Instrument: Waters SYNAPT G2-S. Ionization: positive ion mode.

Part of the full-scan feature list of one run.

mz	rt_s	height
396.881	446	1.7e2
461.193	446	1.2e2
137.965	447	2.8e2
290.925	447	1.9e2
236.987	447	1.9e2
260.960	447	1.8e2
256.966	447	1.6e2
122.096	447	1.5e2
284.144	448	5.4e2
184.970	448	4.5e2
489.289	448	2.6e2
133.086	448	2.2e2
249.943	448	2.2e2
280.235	448	1.9e2
257.969	448	1.9e2
332.929	448	1.5e2
297.243	448	1.4e2
293.210	449	2.7e2
406.871	449	2.7e2
166.973	449	2.7e2
394.885	449	2.3e2
105.004	450	3.0e2
252.942	450	2.9e2
210.978	450	2.9e2
186.186	450	2.9e2
236.978	450	2.2e2
674.505	452	4.5e2
214.920	452	4.5e2
218.157	452	4.5e2
252.948	452	3.8e2
174.128	452	2.8e2
321.262	452	2.8e2
346.907	452	2.4e2
326.191	452	2.4e2
148.018	452	2.3e2
229.141	452	2.2e2
194.005	452	2.0e2
285.095	453	5.4e2
262.253	453	5.4e2
454.848	453	2.5e2
216.907	453	2.5e2
309.207	453	2.2e2
182.983	454	2.5e2
269.948	454	2.2e2
167.957	454	2.2e2
313.236	454	2.1e2
368.238	455	6.0e2
333.336	455	3.2e2
328.933	455	2.5e2
380.916	455	2.0e2
126.971	455	1.7e2
292.225	455	1.7e2
278.248	456	5.7e2
246.936	456	2.6e2
235.206	456	2.3e2
330.337	456	2.2e2
111.010	457	2.8e2
438.867	457	2.7e2
294.904	457	2.5e2
245.230	458	3.3e2
249.048	458	2.5e2
113.060	458	2.3e2
600.430	458	2.0e2
284.923	458	1.8e2
402.881	458	1.4e2
357.168	459	6.1e2
340.207	459	2.8e2
104.070	459	2.6e2
296.956	459	2.3e2
249.942	459	2.0e2
109.101	459	1.9e2
130.992	459	1.6e2
239.955	460	3.6e2
366.881	460	3.1e2
302.889	460	3.1e2
467.248	460	2.7e2
174.091	460	2.2e2
247.947	460	1.8e2
196.949	460	1.7e2
187.146	460	1.6e2
498.400	460	1.3e2
295.228	461	3.4e2
150.112	461	2.8e2
594.373	461	2.7e2
259.965	461	2.7e2
397.273	461	2.2e2
292.932	462	3.4e2
484.382	462	2.7e2
329.208	462	2.5e2
377.900	462	1.9e2
352.253	463	5.4e2
366.927	463	3.9e2
322.179	463	3.8e2
964.786	463	2.5e2
144.024	463	2.4e2
256.965	463	2.3e2
303.252	463	2.2e2
470.373	463	1.7e2
171.120	464	4.5e2
314.927	464	3.8e2
202.962	464	2.9e2
318.928	464	2.5e2
137.964	464	2.0e2
432.850	464	1.9e2
396.269	465	5.4e2
558.423	465	3.5e2
337.102	465	3.4e2
280.265	465	2.2e2
112.006	465	2.2e2
431.239	465	1.9e2
349.294	465	1.8e2
148.019	465	1.8e2
174.128	466	2.7e2
249.183	466	2.4e2
252.944	466	2.4e2
461.190	466	1.5e2
129.016	466	1.4e2
283.263	468	5.1e2
182.962	468	2.9e2
368.245	468	2.6e2
152.980	468	2.3e2
630.481	468	1.9e2
148.086	468	1.8e2
646.471	468	1.6e2
533.315	468	1.4e2
229.144	469	2.2e2
572.438	469	2.0e2
238.985	469	1.9e2
230.964	469	1.8e2
370.270	469	1.8e2
663.453	469	1.6e2
179.991	470	5.0e2
437.868	470	2.8e2
210.913	470	2.6e2
158.098	470	2.1e2
424.173	471	4.9e2
217.990	471	3.0e2
220.935	471	2.6e2
550.338	471	2.6e2
263.236	471	2.1e2
228.269	472	5.1e2
194.120	472	4.3e2
215.126	472	2.8e2
106.005	472	2.5e2
226.217	472	2.0e2
176.963	473	5.9e2
304.904	473	3.7e2
374.343	473	3.6e2
137.988	473	1.9e2
463.297	473	1.5e2
255.233	474	3.3e2
321.206	474	3.2e2
338.934	474	3.0e2
195.123	474	2.9e2
170.963	474	2.8e2
291.142	474	2.8e2
473.309	474	2.4e2
210.979	474	2.3e2
111.011	474	1.9e2
217.105	475	4.7e2
316.321	475	4.1e2
616.468	475	2.9e2
337.235	475	1.8e2
307.189	475	1.8e2
121.966	475	1.5e2
572.434	476	4.3e2
305.245	476	4.0e2
299.924	476	2.9e2
347.202	476	2.7e2
285.095	476	2.7e2
349.139	476	2.5e2
262.255	476	2.0e2
242.285	477	5.6e2
790.587	477	4.6e2
397.163	477	3.9e2
266.285	477	3.3e2
269.211	477	3.0e2
704.518	477	2.8e2
533.921	477	2.2e2
134.070	477	1.9e2
705.505	477	1.6e2
236.912	477	1.5e2
419.224	477	1.4e2
340.205	477	1.3e2
418.266	478	3.1e2
489.291	478	2.8e2
318.931	478	2.7e2
276.233	478	2.6e2
121.040	478	2.0e2
318.904	478	1.5e2
252.946	479	3.2e2
278.249	479	3.0e2
351.140	479	2.7e2
467.247	479	2.3e2
202.962	479	2.3e2
341.195	479	2.3e2
153.003	479	2.2e2
104.071	479	1.9e2
303.251	479	1.8e2
140.961	480	4.6e2
283.079	480	3.1e2
263.199	480	2.8e2
171.119	480	2.4e2
105.012	480	1.8e2
173.079	481	3.5e2
145.986	481	3.0e2
989.780	481	2.8e2
397.274	481	2.7e2
281.248	481	2.6e2
339.160	481	1.9e2
321.241	482	4.9e2
444.272	482	3.8e2
983.719	482	2.9e2
327.252	482	2.7e2
312.176	482	2.6e2
292.076	482	2.5e2
176.110	482	2.3e2
230.140	482	1.7e2
681.573	483	4.8e2
975.805	483	3.3e2
308.909	483	3.0e2
174.091	484	2.7e2
397.288	484	1.4e2
675.421	485	5.0e2
146.031	485	3.1e2
423.331	485	2.8e2
104.959	485	2.6e2
660.488	486	5.2e2
946.778	486	4.8e2
348.162	486	4.6e2
118.066	486	4.0e2
616.461	486	3.5e2
1006.789	486	3.3e2
357.216	486	3.0e2
335.278	486	3.0e2
668.569	486	2.4e2
463.297	486	2.4e2
249.942	486	1.9e2
284.295	488	6.0e2
319.246	488	4.3e2
239.090	488	4.1e2
209.980	488	3.6e2
440.359	488	3.5e2
376.355	488	3.3e2
113.060	488	3.0e2
327.080	488	2.2e2
295.227	488	2.2e2
228.232	488	1.7e2
572.440	489	5.1e2
484.385	489	4.5e2
356.352	489	3.6e2
284.330	489	3.3e2
322.274	489	3.3e2
150.113	489	3.0e2
327.201	489	2.7e2
109.102	489	2.0e2
947.773	490	5.3e2
535.321	490	4.8e2
388.341	490	4.8e2
379.303	490	4.7e2
594.371	490	3.8e2
439.196	490	3.3e2
385.254	490	3.2e2
305.267	490	2.5e2
396.271	491	4.6e2
715.484	491	3.9e2
623.361	491	3.8e2
106.005	491	3.4e2
781.492	491	2.5e2
402.356	491	2.2e2
711.414	491	2.0e2
797.466	492	3.3e2
374.344	493	5.5e2
358.367	493	4.3e2
339.254	493	3.3e2
286.310	493	3.0e2
354.874	493	2.2e2
277.214	494	4.8e2
389.288	494	4.7e2
273.167	494	3.7e2
201.002	494	2.0e2
682.585	495	4.0e2
100.957	495	3.9e2
388.394	495	2.6e2
948.775	495	2.6e2
436.345	495	1.9e2
377.325	495	1.6e2
119.086	496	5.8e2
174.092	496	3.6e2
145.986	496	2.5e2
454.375	496	2.3e2
418.267	496	2.3e2
250.179	497	2.6e2
818.361	497	2.1e2
113.964	497	2.0e2
269.100	498	2.4e2
630.482	498	2.2e2
255.232	499	6.0e2
349.294	499	4.6e2
112.007	499	2.1e2
146.032	499	1.8e2
342.239	500	4.9e2
335.198	500	2.2e2
268.299	500	1.8e2
194.955	501	5.3e2
451.363	501	4.8e2
382.238	501	2.4e2
171.993	501	2.4e2
570.456	501	2.0e2
369.264	502	6.0e2
652.566	502	3.9e2
262.253	502	3.4e2
104.071	502	2.3e2
194.118	503	5.3e2
268.264	503	4.1e2
674.501	503	2.6e2
365.210	503	2.6e2
371.274	503	2.4e2
309.204	503	1.5e2
446.265	504	4.4e2
179.064	504	4.4e2
584.405	504	4.0e2
672.453	504	3.6e2
292.072	504	2.6e2
696.648	504	2.4e2
337.105	505	3.7e2
693.578	505	3.4e2
561.396	505	3.3e2
594.367	505	2.3e2
578.452	505	2.3e2
276.201	505	1.9e2
693.529	506	4.4e2
256.301	506	3.3e2
942.714	506	3.3e2
439.194	506	2.4e2
665.460	506	2.2e2
766.531	508	5.8e2
732.548	508	3.8e2
327.078	508	3.7e2
370.271	508	3.0e2
371.224	508	2.1e2
341.315	509	5.7e2
774.521	509	5.2e2
281.247	509	3.3e2
627.432	509	2.8e2
454.374	509	2.7e2
351.255	510	5.1e2
270.317	510	4.9e2
490.214	510	3.4e2
411.344	510	3.2e2
329.188	511	5.4e2
273.222	511	4.4e2
269.247	511	4.3e2
418.265	511	3.0e2
342.236	511	2.4e2
1005.796	511	2.1e2
555.388	511	2.1e2
526.425	512	5.6e2
599.420	512	5.1e2
577.947	512	5.0e2
283.176	512	2.7e2
747.529	512	2.5e2
534.317	513	1.8e2
683.586	514	4.4e2
1001.749	514	4.0e2
607.392	514	2.9e2
537.534	514	2.4e2
709.412	514	2.3e2
396.210	514	2.2e2
725.519	515	5.7e2
984.736	515	4.8e2
170.097	515	3.4e2
141.959	515	2.6e2
421.234	515	2.3e2
958.699	516	4.9e2
594.371	516	3.7e2
174.090	516	3.6e2
701.190	516	3.1e2
313.186	516	2.6e2
230.140	516	2.5e2
321.327	517	4.8e2
429.285	517	3.6e2
1008.799	518	5.1e2
1028.786	518	4.9e2
291.142	518	4.2e2
572.446	518	3.0e2
351.141	518	2.4e2
309.207	519	4.7e2
956.699	519	4.2e2
653.571	519	4.0e2
991.795	519	3.4e2
423.221	519	3.2e2
533.921	519	3.2e2
686.471	519	2.9e2
321.219	519	2.8e2
312.326	520	5.2e2
357.240	520	4.9e2
1020.793	520	3.8e2
982.804	520	3.2e2
265.253	520	3.2e2
